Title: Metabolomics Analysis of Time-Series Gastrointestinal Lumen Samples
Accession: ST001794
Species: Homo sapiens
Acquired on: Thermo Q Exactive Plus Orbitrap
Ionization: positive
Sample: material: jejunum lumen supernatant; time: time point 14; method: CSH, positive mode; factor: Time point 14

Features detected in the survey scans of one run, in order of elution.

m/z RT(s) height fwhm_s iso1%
524.3732 122 8.3e5 4 31
536.3816 122 3.9e5 3 36
541.3369 122 3.2e5 3 37
198.1773 122 2.8e5 3 -
135.1021 123 6.5e5 7 -
216.9236 123 1.6e5 15 -
198.1774 125 2.5e5 23 -
139.1235 126 5.3e5 16 -
818.6717 126 1.9e5 4 42
214.0680 126 1.2e5 10 -
507.2261 126 7.5e5 4 30
439.2383 126 6.4e5 4 -
761.6137 126 5.9e5 4 -
755.5058 126 2.4e5 3 65
356.3167 126 1.7e5 3 -
565.1851 126 1.4e5 5 -
378.2993 126 1.2e5 3 -
214.0324 127 5.0e5 9 -
793.5174 127 3.4e5 3 49
761.5146 127 1.6e5 3 30
394.2452 127 1.4e5 6 -
245.2275 127 7.7e5 3 18
733.5806 127 6.5e5 3 -
236.1685 127 4.9e5 4 -
400.3436 127 4.5e5 5 27
575.2140 127 3.7e5 5 33
445.2557 127 3.1e5 4 29
140.0688 127 3.0e5 4 -
804.6557 127 2.6e5 4 54
731.5460 127 2.4e5 3 31
1456.0749 127 1.6e5 3 66
497.1973 127 1.5e5 5 22
717.5508 127 1.3e5 2 54
409.2050 127 1.3e5 3 -
368.3538 128 6.2e5 4 31
440.2418 128 1.7e5 5 -
401.2678 129 8.2e5 3 26
396.3123 129 2.1e5 3 -
178.1234 129 1.4e5 24 -
379.2861 129 1.2e5 2 -
180.1602 129 1.3e5 47 -
135.1021 130 6.0e5 2 -
198.1787 130 1.4e5 2 -
220.9352 130 2.6e5 4 -
283.2757 130 1.3e5 4 -
139.1235 131 5.5e5 4 -
226.9522 131 3.9e5 25 -
403.3546 131 2.5e5 3 27
424.8984 131 1.2e5 4 -
300.2911 131 1.6e5 4 -
407.2708 132 5.5e5 2 34
379.2395 132 2.4e5 4 33
492.3545 132 1.8e5 2 -
469.2789 132 1.3e5 2 -
507.2263 133 5.3e5 5 -
575.2144 133 2.4e5 4 27
214.1129 133 1.5e5 6 -
529.2077 133 1.3e5 4 -
138.1283 133 1.2e5 11 -
464.3235 133 1.3e5 3 -
393.2418 133 6.9e5 6 24
135.1021 133 6.3e5 7 -
131.0907 133 5.2e5 3 -
439.2384 133 5.0e5 5 25
131.0938 133 3.5e5 3 -
435.2262 133 2.2e5 4 -
614.3427 133 2.0e5 5 -
409.2052 133 1.4e5 2 -
524.5899 133 1.4e5 3 -
304.1788 133 1.3e5 3 -
636.4430 133 1.3e5 2 -
755.5051 133 1.2e5 3 -
733.5805 134 6.5e5 3 -
442.3544 134 1.7e5 5 -
508.2298 134 1.5e5 4 -
131.3416 134 1.3e5 3 -
760.5177 134 4.5e5 3 -
761.6136 134 4.4e5 4 -
214.0362 134 4.0e5 3 -
140.0687 134 3.7e5 5 -
793.5168 134 3.5e5 3 55
731.5459 134 2.3e5 2 -
398.3089 134 2.3e5 4 20
281.2489 134 1.4e5 2 -
411.3233 134 1.3e5 2 -
738.5355 135 5.0e5 4 -
214.1486 135 4.7e5 2 -
398.3277 135 2.4e5 6 -
818.6710 135 1.4e5 3 -
265.2536 135 1.2e5 2 -
311.2592 136 2.3e5 6 -
702.5391 136 1.5e5 2 -
236.1685 137 4.8e5 7 -
385.1676 137 3.2e5 3 23
727.5323 137 3.1e5 2 40
214.1514 137 2.6e5 2 -
356.3169 137 1.5e5 5 -
214.0678 137 1.3e5 6 -
391.1845 137 1.3e5 3 -
317.1799 137 2.4e5 3 -
